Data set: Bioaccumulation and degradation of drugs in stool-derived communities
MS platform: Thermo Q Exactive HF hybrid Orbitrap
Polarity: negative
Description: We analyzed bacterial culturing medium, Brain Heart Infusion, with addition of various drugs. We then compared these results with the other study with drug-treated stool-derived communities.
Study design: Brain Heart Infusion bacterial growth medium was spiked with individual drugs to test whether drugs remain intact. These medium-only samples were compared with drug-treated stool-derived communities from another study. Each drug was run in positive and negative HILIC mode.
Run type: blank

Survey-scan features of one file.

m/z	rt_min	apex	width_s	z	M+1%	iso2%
119.924	2.50	8.2e4	7	-	-	-
406.847	2.50	7.8e4	3	-	-	-
194.857	2.50	7.7e4	6	-	-	-
262.912	2.50	7.3e4	12	-	-	-
248.888	2.50	7.0e4	6	-	-	-
236.870	2.50	6.9e4	8	-	-	-
440.795	2.50	6.4e4	6	-	-	-
256.921	2.50	6.3e4	6	-	-	-
88.987	2.50	6.3e4	8	-	-	-
165.019	2.50	5.8e4	8	-	-	-
257.914	2.50	5.1e4	6	-	-	-
264.882	2.50	5.0e4	5	-	-	-
165.894	2.50	4.6e4	6	-	-	-
238.913	2.50	4.3e4	5	-	-	-
197.902	2.50	4.2e4	6	-	-	-
68.984	2.50	3.7e4	27	-	-	-
237.871	2.51	1.5e5	8	-	-	-
234.872	2.51	1.2e5	8	-	-	-
202.997	2.51	1.1e5	2	-	-	-
220.988	2.51	1.1e5	3	-	-	-
242.873	2.51	9.1e4	7	-	-	-
231.999	2.51	7.7e4	3	-	-	-
351.868	2.51	5.7e4	7	-	-	-
159.007	2.51	5.3e4	3	-	-	-
238.836	2.51	5.1e4	6	-	-	-
126.030	2.51	4.8e4	18	-	-	-
190.888	2.51	4.6e4	6	-	-	-
385.833	2.51	3.8e4	2	-	-	-
300.921	2.51	3.7e4	4	-	-	-
183.913	2.51	2.7e4	2	-	-	-
116.952	2.52	1.7e5	3	-	-	-
116.035	2.52	1.5e5	24	-	-	-
100.952	2.52	1.4e5	6	-	-	-
208.934	2.52	1.3e5	3	-	-	-
272.053	2.52	9.3e4	2	-	-	-
185.006	2.52	8.1e4	2	-	-	-
149.007	2.52	6.9e4	3	-	-	-
153.000	2.52	6.6e4	2	-	-	-
340.040	2.52	6.2e4	2	-	-	-
421.884	2.52	5.1e4	4	-	-	-
194.957	2.52	5.0e4	4	-	-	-
168.030	2.52	4.1e4	9	-	-	-
115.003	2.52	2.9e4	5	-	-	-
189.040	2.52	2.3e4	3	-	-	-
102.956	2.53	2.4e5	8	-	-	-
286.951	2.53	1.7e5	3	-	-	-
116.905	2.53	1.6e5	3	-	-	-
137.024	2.53	1.4e5	19	-	-	-
144.956	2.53	8.5e4	8	-	-	-
104.953	2.53	7.8e4	4	-	-	-
353.896	2.53	7.4e4	6	-	-	-
255.881	2.53	7.0e4	7	-	-	-
375.878	2.53	6.2e4	6	-	-	-
232.944	2.53	5.8e4	5	-	-	-
379.821	2.53	5.3e4	3	-	-	-
474.834	2.53	5.0e4	9	-	-	-
196.947	2.53	4.9e4	6	-	-	-
190.978	2.53	4.6e4	5	-	-	-
291.008	2.53	3.4e4	4	-	-	-
120.922	2.53	2.4e4	4	-	-	-
408.027	2.53	7.2e4	3	-	-	-
384.862	2.53	6.9e4	5	-	-	-
173.957	2.53	6.8e4	8	-	-	-
154.947	2.53	6.5e4	8	-	-	-
476.015	2.53	5.8e4	2	-	-	-
324.908	2.53	4.9e4	7	-	-	-
185.916	2.53	4.6e4	3	-	-	-
303.914	2.53	3.5e4	6	-	-	-
252.903	2.54	1.5e5	11	-	-	-
100.915	2.54	1.5e5	5	-	-	-
90.987	2.54	8.3e4	10	-	-	-
170.944	2.54	7.4e4	18	-	-	-
392.896	2.54	7.1e4	5	-	-	-
400.910	2.54	6.1e4	4	-	-	-
240.945	2.54	5.7e4	2	-	-	-
143.034	2.54	5.2e4	11	-	-	-
254.927	2.54	5.1e4	5	-	-	-
84.008	2.54	4.8e4	9	-	-	-
130.928	2.54	4.7e4	5	-	-	-
89.940	2.54	3.9e4	4	-	-	-
354.829	2.54	3.5e4	4	-	-	-
108.935	2.54	3.2e4	3	-	-	-
376.904	2.54	3.2e4	3	-	-	-
102.931	2.55	2.2e5	8	-	-	-
320.891	2.55	1.6e5	4	-	-	-
306.919	2.55	1.1e5	4	-	-	-
312.836	2.55	1.1e5	6	-	-	-
388.878	2.55	7.7e4	4	-	-	-
264.935	2.55	7.2e4	4	-	-	-
95.975	2.55	6.6e4	9	-	-	-
100.937	2.55	5.8e4	8	-	-	-
468.897	2.55	4.9e4	3	-	-	-
322.914	2.55	4.5e4	4	-	-	-
90.027	2.55	4.5e4	6	-	-	-
83.930	2.55	3.7e4	12	-	-	-
614.824	2.55	3.7e4	3	-	-	-
253.904	2.55	3.7e4	2	-	-	-
511.853	2.55	3.5e4	3	-	-	-
194.900	2.55	3.1e4	4	-	-	-
100.967	2.55	3.1e4	4	-	-	-
